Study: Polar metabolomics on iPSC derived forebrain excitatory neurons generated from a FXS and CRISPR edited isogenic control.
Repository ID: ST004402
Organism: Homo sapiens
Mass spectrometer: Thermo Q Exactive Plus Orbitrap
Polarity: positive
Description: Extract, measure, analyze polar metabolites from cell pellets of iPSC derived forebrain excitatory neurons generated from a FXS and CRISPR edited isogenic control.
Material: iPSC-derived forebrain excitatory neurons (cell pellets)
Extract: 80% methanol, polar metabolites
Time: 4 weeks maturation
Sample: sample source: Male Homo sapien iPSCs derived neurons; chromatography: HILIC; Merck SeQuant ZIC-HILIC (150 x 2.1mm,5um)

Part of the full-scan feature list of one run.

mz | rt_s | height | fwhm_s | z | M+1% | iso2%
103.076 | 931 | 1.7e4 | 20 | - | - | -
126.103 | 931 | 1.5e4 | 13 | - | - | -
140.021 | 932 | 2.9e4 | 57 | - | - | -
132.077 | 932 | 2.2e4 | 13 | - | - | -
188.107 | 932 | 1.9e4 | 29 | - | - | -
203.107 | 932 | 1.7e4 | 7 | - | - | -
96.081 | 934 | 2.3e5 | 16 | - | - | -
184.133 | 934 | 2.6e4 | 87 | - | - | -
164.115 | 934 | 2.0e4 | 48 | - | - | -
140.986 | 934 | 1.9e4 | 28 | - | - | -
389.345 | 934 | 1.6e4 | 15 | - | - | -
120.091 | 935 | 4.1e4 | 13 | - | - | -
251.070 | 935 | 2.5e4 | 41 | - | - | -
183.169 | 935 | 2.2e4 | 51 | - | - | -
220.920 | 935 | 2.1e4 | 23 | - | - | -
159.076 | 935 | 2.0e4 | 17 | - | - | -
284.206 | 935 | 1.9e4 | 9 | - | - | -
267.173 | 935 | 1.9e4 | 12 | - | - | -
165.102 | 937 | 2.9e4 | 70 | - | - | -
236.995 | 937 | 2.4e4 | 30 | - | - | -
219.983 | 937 | 2.1e4 | 28 | - | - | -
240.171 | 937 | 2.1e4 | 23 | - | - | -
148.087 | 937 | 2.0e4 | 42 | - | - | -
130.032 | 937 | 1.9e4 | 9 | - | - | -
228.149 | 937 | 1.9e4 | 20 | - | - | -
244.902 | 938 | 1.7e4 | 22 | - | - | -
122.060 | 938 | 1.7e4 | 16 | - | - | -
212.164 | 940 | 2.8e4 | 35 | - | - | -
185.117 | 940 | 2.0e4 | 35 | - | - | -
137.082 | 940 | 1.7e4 | 38 | - | - | -
213.185 | 940 | 1.6e4 | 10 | - | - | -
95.061 | 941 | 4.4e5 | 39 | - | - | -
131.118 | 941 | 4.3e5 | 13 | - | - | -
118.091 | 941 | 6.4e4 | 25 | - | - | -
121.101 | 941 | 2.6e4 | 25 | - | - | -
162.907 | 941 | 2.3e4 | 44 | - | - | -
203.956 | 941 | 1.9e4 | 12 | - | - | -
118.083 | 943 | 5.9e4 | 23 | - | - | -
118.069 | 943 | 2.3e4 | 16 | - | - | -
269.247 | 943 | 2.1e4 | 16 | - | - | -
120.090 | 944 | 3.2e4 | 9 | - | - | -
314.269 | 944 | 2.5e4 | 68 | - | - | -
166.097 | 944 | 2.0e4 | 7 | - | - | -
133.086 | 944 | 1.9e4 | 15 | - | - | -
124.041 | 946 | 1.0e5 | 28 | - | - | -
108.081 | 946 | 1.9e4 | 9 | - | - | -
198.124 | 946 | 1.7e4 | 25 | - | - | -
177.127 | 947 | 2.1e4 | 9 | - | - | -
147.068 | 947 | 1.6e4 | 16 | - | - | -
181.097 | 947 | 1.6e4 | 12 | - | - | -
220.170 | 948 | 2.1e4 | 25 | - | - | -
71.069 | 948 | 1.7e4 | 12 | - | - | -
200.128 | 950 | 2.4e4 | 13 | - | - | -
135.077 | 950 | 2.2e4 | 25 | - | - | -
108.056 | 950 | 2.2e4 | 38 | - | - | -
235.180 | 950 | 2.0e4 | 45 | - | - | -
124.938 | 951 | 2.2e4 | 19 | - | - | -
213.148 | 951 | 1.6e4 | 19 | - | - | -
211.144 | 953 | 2.0e4 | 12 | - | - | -
141.983 | 953 | 1.9e4 | 10 | - | - | -
285.181 | 954 | 2.2e4 | 25 | - | - | -
104.107 | 956 | 4.0e5 | 10 | - | - | -
118.082 | 956 | 6.5e4 | 83 | - | - | -
148.087 | 956 | 2.6e4 | 25 | - | - | -
153.066 | 956 | 2.3e4 | 31 | - | - | -
107.086 | 956 | 2.0e4 | 9 | - | - | -
228.123 | 956 | 1.6e4 | 10 | - | - | -
234.149 | 957 | 2.3e4 | 26 | - | - | -
100.112 | 959 | 4.8e5 | 36 | - | - | -
83.061 | 959 | 2.8e5 | 22 | - | - | -
212.109 | 959 | 2.1e4 | 13 | - | - | -
159.169 | 959 | 1.7e4 | 10 | - | - | -
112.059 | 959 | 1.6e4 | 31 | - | - | -
110.097 | 960 | 2.4e4 | 10 | - | - | -
190.134 | 960 | 2.2e4 | 13 | - | - | -
283.165 | 962 | 3.0e4 | 10 | - | - | -
180.138 | 962 | 2.4e4 | 48 | - | - | -
178.086 | 962 | 2.0e4 | 16 | - | - | -
137.096 | 962 | 1.8e4 | 15 | - | - | -
116.127 | 962 | 1.7e4 | 10 | - | - | -
201.123 | 963 | 2.5e4 | 26 | - | - | -
230.175 | 963 | 2.1e4 | 15 | - | - | -
122.060 | 963 | 1.8e4 | 9 | - | - | -
177.127 | 963 | 1.7e4 | 12 | - | - | -
74.061 | 964 | 2.2e5 | 33 | - | - | -
94.046 | 964 | 2.0e4 | 15 | - | - | -
74.076 | 966 | 2.8e4 | 115 | - | - | -
229.235 | 966 | 2.5e4 | 52 | - | - | -
167.090 | 966 | 2.1e4 | 17 | - | - | -
207.107 | 966 | 2.0e4 | 17 | - | - | -
114.092 | 967 | 4.9e5 | 9 | - | - | -
142.052 | 967 | 2.9e4 | 46 | - | - | -
168.123 | 967 | 2.0e4 | 17 | - | - | -
236.995 | 967 | 1.6e4 | 10 | - | - | -
188.107 | 969 | 2.2e4 | 12 | - | - | -
104.107 | 970 | 4.5e5 | 23 | - | - | -
183.102 | 970 | 2.9e4 | 35 | - | - | -
116.002 | 970 | 2.6e4 | 61 | - | - | -
95.061 | 972 | 4.0e5 | 15 | - | - | -
147.055 | 972 | 2.0e4 | 16 | - | - | -
74.104 | 973 | 4.7e4 | 20 | - | - | -
194.137 | 973 | 2.7e4 | 6 | - | - | -
252.159 | 973 | 2.2e4 | 13 | - | - | -
140.972 | 973 | 1.8e4 | 9 | - | - | -
227.200 | 975 | 2.2e4 | 35 | - | - | -
139.075 | 975 | 1.9e4 | 10 | - | - | -
235.080 | 975 | 1.8e4 | 16 | - | - | -
108.081 | 976 | 1.9e4 | 22 | - | - | -
275.934 | 976 | 1.5e4 | 10 | - | - | -
121.101 | 977 | 2.1e4 | 12 | - | - | -
70.066 | 979 | 2.2e5 | 13 | - | - | -
159.100 | 979 | 2.3e4 | 10 | - | - | -
174.112 | 979 | 1.7e4 | 20 | - | - | -
98.985 | 979 | 1.7e4 | 20 | - | - | -
140.070 | 979 | 1.4e4 | 6 | - | - | -
88.079 | 980 | 2.7e4 | 12 | - | - | -
146.137 | 980 | 2.2e4 | 9 | - | - | -
159.076 | 980 | 2.0e4 | 13 | - | - | -
128.954 | 982 | 3.5e5 | 134 | - | - | -
181.122 | 982 | 2.7e4 | 86 | - | - | -
198.001 | 983 | 2.7e4 | 48 | - | - | -
